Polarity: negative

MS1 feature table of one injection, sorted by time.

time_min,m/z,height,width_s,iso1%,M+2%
6.39,114.941,1.0e1,4,-,-
6.41,183.018,1.4e1,5,-,-
6.41,134.895,8.2e0,5,-,-
6.41,638.116,4.1e0,5,-,-
6.42,206.972,1.6e1,3,-,-
6.42,134.991,1.3e1,12,-,-
6.42,135.898,8.9e0,3,-,-
6.42,583.156,7.1e0,4,-,-
6.42,172.873,6.6e0,3,-,-
6.43,146.887,4.1e0,7,-,-
6.44,118.992,4.1e0,7,-,-
6.44,102.951,2.9e1,3,-,-
6.45,112.983,8.1e0,4,-,-
6.46,605.357,2.4e1,5,-,-
6.46,118.995,8.9e0,4,-,-
6.48,162.985,1.1e1,6,-,-
6.49,677.124,1.9e1,5,-,-
6.52,492.111,2.8e1,7,-,-
6.52,102.951,2.1e1,3,-,-
6.52,183.019,1.1e1,3,-,-
6.52,477.120,4.1e0,3,-,-
6.53,145.931,1.7e1,4,-,-
6.53,178.976,8.4e0,3,-,-
6.53,127.867,8.1e0,4,-,-
6.54,478.116,2.0e1,4,-,-
6.54,117.927,1.6e1,12,-,-
6.54,125.926,9.1e0,4,-,-
6.55,476.111,1.5e1,6,-,-
6.55,134.895,1.0e1,3,-,-
6.55,100.932,2.1e1,6,-,-
6.55,133.014,5.1e0,4,-,-
6.56,206.973,2.2e1,5,-,-
6.56,174.874,1.4e1,4,-,-
6.56,114.933,1.0e1,4,-,-
6.56,101.940,8.8e0,7,-,-
6.56,469.188,6.1e0,6,-,-
6.56,543.336,6.1e0,6,-,-
6.58,144.921,1.2e1,4,-,-
6.58,521.339,6.1e0,3,-,-
6.59,125.872,1.4e1,6,-,-
6.59,605.348,1.4e1,5,-,-
6.60,103.922,1.5e1,12,-,-
6.60,561.335,1.3e1,8,-,-
6.61,115.919,2.5e1,5,-,-
6.61,118.995,1.0e1,4,-,-
6.63,162.842,6.1e0,6,-,-
6.64,118.932,8.1e0,8,-,-
6.64,425.093,4.1e0,4,-,-
6.66,117.928,1.7e1,10,-,-
6.66,183.017,1.3e1,7,-,-
6.66,708.096,3.0e0,4,-,-
6.67,178.975,9.1e0,11,-,-
6.67,215.872,7.1e0,5,-,-
6.67,207.832,5.1e0,6,-,-
6.68,491.133,6.1e0,5,-,-
6.68,545.351,5.1e0,5,-,-
6.69,506.118,4.5e1,7,-,-
6.69,102.950,3.7e1,16,-,-
6.69,677.131,1.9e1,10,-,-
6.69,174.881,9.8e0,7,-,-
6.69,129.876,3.0e0,5,-,-
6.71,534.068,2.2e1,4,-,-
6.71,125.872,1.2e1,3,-,-
6.71,199.856,6.1e0,5,-,-
6.72,206.971,1.9e1,4,-,-
6.72,173.874,1.2e1,4,-,-
6.72,604.347,9.0e0,3,-,-
6.73,100.933,1.9e1,15,-,-
6.73,352.849,5.1e0,5,-,-
6.74,103.923,1.3e1,5,-,-
6.74,737.384,5.1e0,2,-,-
6.75,173.868,1.2e1,4,-,-
6.75,114.933,8.4e0,12,-,-
6.76,137.009,4.2e1,63,-,-
6.77,134.892,1.8e1,5,-,-
6.77,262.857,1.4e1,4,-,-
6.77,112.984,6.1e0,5,-,-
6.81,352.855,1.1e1,5,-,-
6.81,534.072,1.0e1,4,-,-
6.82,145.930,1.3e1,8,-,-
6.82,605.346,1.2e1,5,-,-
6.82,783.212,1.0e1,6,-,-
6.82,157.868,4.1e0,3,-,-
6.82,103.920,1.8e1,4,-,-
6.82,160.844,4.1e0,7,-,-
6.83,445.141,2.1e1,5,-,-
6.83,174.876,9.8e0,4,-,-
6.83,190.877,6.1e0,7,-,-
6.84,821.297,4.1e0,3,-,-
6.85,135.901,7.1e0,5,-,-
6.86,102.947,3.4e1,4,-,-
6.86,127.871,8.4e0,6,-,-
6.88,134.988,1.6e1,3,-,-
6.88,446.143,1.4e1,6,-,-
6.88,145.933,1.5e1,9,-,-
6.88,144.925,1.1e1,6,-,-
6.89,102.951,2.4e1,3,-,-
6.91,146.939,1.6e1,4,-,-
6.91,217.861,9.1e0,5,-,-
6.92,206.973,1.8e1,4,-,-
6.93,178.979,1.1e1,9,-,-
6.94,263.864,9.1e0,4,-,-
6.96,183.012,1.4e1,4,-,-
6.97,114.937,1.3e1,7,-,-
6.98,172.866,8.3e0,9,-,-
6.99,206.972,2.1e1,7,-,-
6.99,101.936,1.2e1,7,-,-
6.99,123.905,6.7e0,4,-,-
6.99,144.922,9.1e0,4,-,-
6.99,665.328,3.1e0,5,-,-
7.00,492.098,9.0e0,3,-,-
7.04,125.875,1.9e1,12,-,-
7.04,218.875,1.3e1,2,-,-
7.05,145.930,1.3e1,4,-,-
7.05,183.014,1.2e1,6,-,-
7.06,253.094,4.6e1,8,-,-
7.06,499.256,4.3e1,3,-,-
7.06,603.331,1.3e1,5,-,-
7.06,215.874,7.1e0,5,-,-
7.07,206.977,2.1e1,3,-,-
7.07,272.794,5.1e0,4,-,-
7.07,126.876,3.0e0,4,-,-
7.09,102.948,3.2e1,14,-,-
7.10,112.988,1.1e1,5,-,-
7.12,178.979,1.2e1,6,-,-
7.13,245.156,1.6e1,3,-,-
7.13,492.091,6.8e0,5,-,-
7.14,173.871,1.4e1,14,-,-
7.14,123.903,8.1e0,6,-,-
7.15,499.247,2.4e1,3,-,-
7.15,127.867,9.6e0,7,-,-
7.16,546.258,1.9e1,6,-,-
7.16,613.270,9.1e0,7,-,-
7.17,162.984,1.4e1,8,-,-
7.17,134.990,1.3e1,5,-,-
7.17,492.114,7.4e0,4,-,-
7.17,159.882,4.1e0,6,-,-
7.18,135.903,1.3e1,6,-,-
7.18,677.131,1.1e1,4,-,-
7.19,598.173,1.4e1,6,-,-
7.20,499.264,2.4e1,4,-,-
7.20,125.928,6.1e0,6,-,-
7.21,263.166,3.4e1,8,-,-
7.22,136.906,7.6e0,4,-,-
7.22,101.940,7.1e0,3,-,-
7.24,130.891,6.1e0,3,-,-
7.26,206.976,1.6e1,5,-,-
7.26,145.934,1.4e1,10,-,-
7.26,134.897,1.0e1,11,-,-
7.26,128.930,5.1e0,9,-,-
7.27,262.857,1.5e1,3,-,-
7.27,723.337,7.1e0,4,-,-
7.28,100.934,2.5e1,17,-,-
7.28,135.898,9.7e0,8,-,-
7.28,137.896,4.1e0,9,-,-
7.30,162.985,1.6e1,4,-,-
7.30,144.921,1.4e1,3,-,-
7.30,134.989,1.2e1,6,-,-
7.31,707.347,4.1e1,7,-,-
7.31,114.943,8.1e0,5,-,-
7.31,112.985,8.1e0,11,-,-
7.31,125.875,1.8e1,10,-,-
7.33,136.905,7.1e0,3,-,-
7.34,291.188,1.0e1,3,-,-
7.34,677.141,8.1e0,3,-,-
7.36,707.354,3.2e1,4,-,-
7.36,173.873,1.3e1,12,-,-
7.36,145.937,1.2e1,4,-,-
7.36,127.870,1.1e1,4,-,-
7.36,101.940,6.8e0,5,-,-
7.36,344.852,4.1e0,5,-,-
7.37,217.866,9.1e0,3,-,-
7.37,135.903,6.1e0,5,-,-
7.37,174.883,9.1e0,4,-,-
7.38,218.869,1.2e1,6,-,-
7.38,391.097,6.1e0,3,-,-
7.39,146.891,3.0e0,3,-,-
7.40,100.932,2.4e1,3,-,-
7.40,146.937,1.7e1,8,-,-
7.40,607.262,3.0e0,4,-,-
7.41,117.933,1.3e1,3,-,-
7.42,216.869,7.1e0,5,-,-
7.42,157.864,3.0e0,4,-,-
7.42,115.921,3.7e1,48,-,-
7.42,134.900,1.1e1,6,-,-
7.43,133.017,3.0e0,5,-,-
7.44,118.991,7.6e0,7,-,-
7.44,178.972,7.1e0,6,-,-
7.46,242.176,1.7e1,5,-,-
7.46,161.902,5.5e0,3,-,-
7.47,576.051,6.1e0,4,-,-
7.48,115.922,3.4e1,5,-,-
7.48,458.151,2.6e1,12,-,-
7.48,183.016,1.3e1,6,-,-
7.48,577.085,5.7e0,6,-,-
7.48,157.859,4.1e0,4,-,-
7.49,127.872,1.3e1,5,-,-
7.49,378.779,6.1e0,5,-,-
7.51,723.361,1.5e1,7,-,-
7.51,477.089,1.0e1,6,-,-
7.51,589.356,8.1e0,6,-,-
7.51,118.939,8.0e0,5,-,-
7.53,791.274,9.7e0,3,-,-
7.53,736.345,2.0e1,5,-,-
7.53,178.981,1.0e1,5,-,-
7.54,723.336,2.2e1,4,-,-
7.54,162.983,1.1e1,10,-,-
7.54,172.866,9.0e0,11,-,-
7.55,492.116,5.1e0,4,-,-
7.56,125.875,1.8e1,9,-,-
7.56,118.991,7.1e0,3,-,-
7.57,146.934,1.9e1,4,-,-
7.58,145.928,1.6e1,6,-,-
7.59,115.923,3.8e1,7,-,-
7.59,100.933,2.4e1,20,-,-
7.59,173.870,1.3e1,5,-,-
7.59,125.932,7.6e0,5,-,-
7.60,225.899,7.1e0,2,-,-
7.60,112.985,6.1e0,4,-,-
7.61,127.869,1.1e1,6,-,-
7.61,691.337,9.1e0,5,-,-
7.62,137.010,4.1e1,12,-,-
7.62,115.919,3.5e1,10,-,-
7.62,735.333,3.1e1,4,-,-
7.62,117.928,1.6e1,5,-,-
7.62,127.878,1.5e1,5,-,-
7.62,143.108,7.1e0,6,-,-
7.64,206.973,2.6e1,3,-,-
7.64,788.272,1.1e1,6,-,-
7.64,162.980,8.1e0,2,-,-
7.64,143.862,7.0e0,3,-,-
7.65,134.985,1.1e1,4,-,-
7.66,723.331,9.1e0,5,-,-
7.66,112.988,5.1e0,4,-,-
7.67,135.905,9.1e0,11,-,-
7.67,123.900,9.1e0,3,-,-
7.68,114.931,6.1e0,7,-,-
7.69,183.014,1.6e1,7,-,-
7.71,134.895,1.6e1,7,-,-
7.71,576.089,6.1e0,6,-,-
7.73,137.009,3.5e1,6,-,-
7.73,691.358,9.1e0,4,-,-
7.73,469.777,7.1e0,6,-,-
7.74,174.877,1.2e1,5,-,-
7.75,172.868,9.5e0,6,-,-
7.75,125.931,9.5e0,4,-,-
7.75,199.851,8.6e0,4,-,-
7.76,145.929,2.0e1,14,-,-
7.76,117.928,1.9e1,13,-,-
7.77,115.919,4.2e1,10,-,-
7.77,146.939,1.9e1,3,-,-
7.78,178.849,5.1e0,3,-,-
7.79,705.342,2.3e1,7,-,-
7.79,136.901,1.1e1,6,-,-
7.79,135.897,7.1e0,5,-,-
7.80,144.925,2.3e1,13,-,-
7.80,127.870,1.3e1,10,-,-
7.80,751.337,1.2e1,5,-,-
7.81,114.936,1.1e1,8,-,-
7.81,173.870,1.7e1,7,-,-
7.81,178.981,1.1e1,5,-,-
7.81,118.932,1.0e1,3,-,-
7.81,171.942,5.1e0,4,-,-
7.84,206.972,2.1e1,4,-,-
7.84,218.867,1.2e1,5,-,-
7.84,118.992,1.0e1,5,-,-
7.85,117.931,2.6e1,5,-,-
7.86,134.990,1.3e1,3,-,-
7.86,161.858,4.1e0,8,-,-
7.86,562.098,2.0e1,3,-,-
7.88,172.865,7.1e0,4,-,-
7.89,146.942,1.5e1,6,-,-
7.89,188.860,4.1e0,4,-,-
7.90,101.938,7.1e0,2,-,-
7.90,198.871,5.1e0,4,-,-
7.90,169.896,4.1e0,4,-,-
7.91,125.925,1.1e1,3,-,-
7.91,104.930,5.1e0,4,-,-
7.92,146.937,1.7e1,8,-,-
7.92,164.839,5.1e0,4,-,-
7.92,500.253,6.1e0,4,-,-
7.93,531.274,3.3e1,5,-,-
7.96,118.993,1.0e1,4,-,-
7.96,122.899,9.1e0,3,-,-
7.97,173.870,1.3e1,4,-,-
7.98,117.928,2.0e1,8,-,-
7.98,172.867,9.1e0,3,-,-
7.98,160.839,5.1e0,6,-,-
7.99,505.142,8.6e0,6,-,-
8.00,137.009,3.9e1,21,-,-
8.00,112.988,7.1e0,6,-,-
8.01,146.941,1.5e1,4,-,-
8.02,691.360,2.8e1,7,-,-
8.02,679.031,8.1e0,2,-,-
8.02,678.163,4.9e0,3,-,-
8.03,476.110,1.5e1,3,-,-
8.03,706.322,4.1e0,5,-,-
8.03,208.834,4.1e0,6,-,-
8.05,135.903,9.1e0,3,-,-
8.05,287.778,5.1e0,9,-,-
8.06,100.933,3.2e1,21,-,-
8.06,161.864,6.1e0,4,-,-
8.06,160.839,5.1e0,6,-,-
8.07,144.924,2.4e1,13,-,-
8.08,172.874,1.2e1,3,-,-
8.08,178.980,8.1e0,10,-,-
8.08,474.151,3.0e0,4,-,-
8.08,564.105,1.9e1,7,-,-
8.08,101.938,9.1e0,5,-,-
8.09,102.948,3.3e1,26,-,-
8.10,562.097,4.6e1,8,-,-
8.10,114.937,1.4e1,4,-,-
8.11,134.895,1.5e1,6,-,-
8.11,262.861,1.0e1,4,-,-
8.14,176.856,3.0e0,4,-,-
8.16,162.988,1.0e1,5,-,-
8.16,101.947,1.0e1,5,-,-
8.16,190.923,8.6e0,4,-,-
8.17,134.989,1.0e1,5,-,-
8.18,127.872,1.8e1,28,-,-
8.18,225.896,6.1e0,3,-,-
8.18,134.997,6.1e0,5,-,-
8.18,189.856,4.1e0,5,-,-
8.19,788.263,6.1e0,6,-,-
8.21,721.374,3.6e1,4,-,-
8.21,100.933,2.6e1,9,-,-
8.21,134.902,1.3e1,7,-,-
8.22,101.934,7.1e0,5,-,-
8.23,511.249,1.6e1,3,-,-
8.24,563.106,3.3e1,3,-,-
8.25,125.930,1.0e1,6,-,-
8.25,767.354,7.1e0,3,-,-
8.25,689.341,4.0e1,9,-,-
8.25,157.863,7.1e0,6,-,-
8.25,509.214,4.1e0,3,-,-
8.26,137.011,3.4e1,4,-,-
8.26,708.372,6.1e0,5,-,-
8.26,170.876,4.1e0,4,-,-
8.27,125.875,2.3e1,5,-,-
8.28,707.339,2.2e1,7,-,-
8.28,103.919,1.6e1,14,-,-
8.28,183.017,1.5e1,7,-,-
8.29,125.871,2.0e1,3,-,-
8.30,137.009,3.5e1,25,-,-
8.30,103.924,1.6e1,5,-,-
8.30,677.148,6.1e0,4,-,-
8.30,112.988,6.1e0,7,-,-
8.30,151.926,3.0e0,4,-,-
8.30,206.823,3.0e0,4,-,-
8.30,144.918,1.4e1,6,-,-
8.30,128.924,4.1e0,5,-,-
8.31,218.874,1.5e1,5,-,-
8.31,528.273,3.0e0,5,-,-
8.32,146.940,2.1e1,6,-,-
8.32,573.290,1.2e1,5,-,-
8.33,135.903,1.2e1,8,-,-
8.34,173.871,1.7e1,5,-,-
8.35,117.926,2.2e1,12,-,-
8.35,134.892,1.8e1,5,-,-
8.35,100.931,2.7e1,4,-,-
8.36,145.930,2.1e1,10,-,-
8.36,162.983,1.5e1,4,-,-
8.37,153.876,6.1e0,4,-,-
8.38,101.942,5.6e0,10,-,-
8.39,469.785,6.1e0,4,-,-
8.40,187.846,7.1e0,4,-,-
8.41,123.910,5.1e0,6,-,-
8.41,103.920,1.7e1,5,-,-
8.42,101.929,9.6e0,5,-,-
8.43,178.861,7.1e0,4,-,-
8.45,134.893,2.1e1,7,-,-
8.45,162.978,7.0e0,5,-,-
8.45,118.915,5.0e0,5,-,-
8.46,103.924,1.9e1,4,-,-
8.46,144.921,1.8e1,7,-,-
8.46,690.350,1.2e1,4,-,-
8.46,218.870,8.1e0,4,-,-
8.47,206.974,1.9e1,11,-,-
8.47,576.126,9.1e0,3,-,-
8.48,183.018,1.4e1,6,-,-
8.48,114.932,1.2e1,6,-,-
8.48,262.849,1.2e1,4,-,-
8.48,157.865,5.1e0,3,-,-
8.48,122.899,5.1e0,6,-,-
8.49,162.837,8.1e0,9,-,-
8.49,178.978,8.1e0,4,-,-
8.49,170.835,6.3e0,5,-,-
8.50,169.897,4.1e0,4,-,-
8.52,206.969,1.8e1,4,-,-
8.52,146.940,1.4e1,4,-,-
8.52,180.896,6.1e0,5,-,-
8.52,113.927,5.1e0,5,-,-
8.52,118.931,1.3e1,4,-,-
8.53,145.931,1.6e1,13,-,-
8.53,690.339,7.1e0,4,-,-
8.54,137.007,2.7e1,6,-,-
8.54,183.014,1.0e1,4,-,-
8.55,136.897,9.9e0,4,-,-
8.55,101.940,7.2e0,4,-,-
8.56,134.991,9.5e0,4,-,-
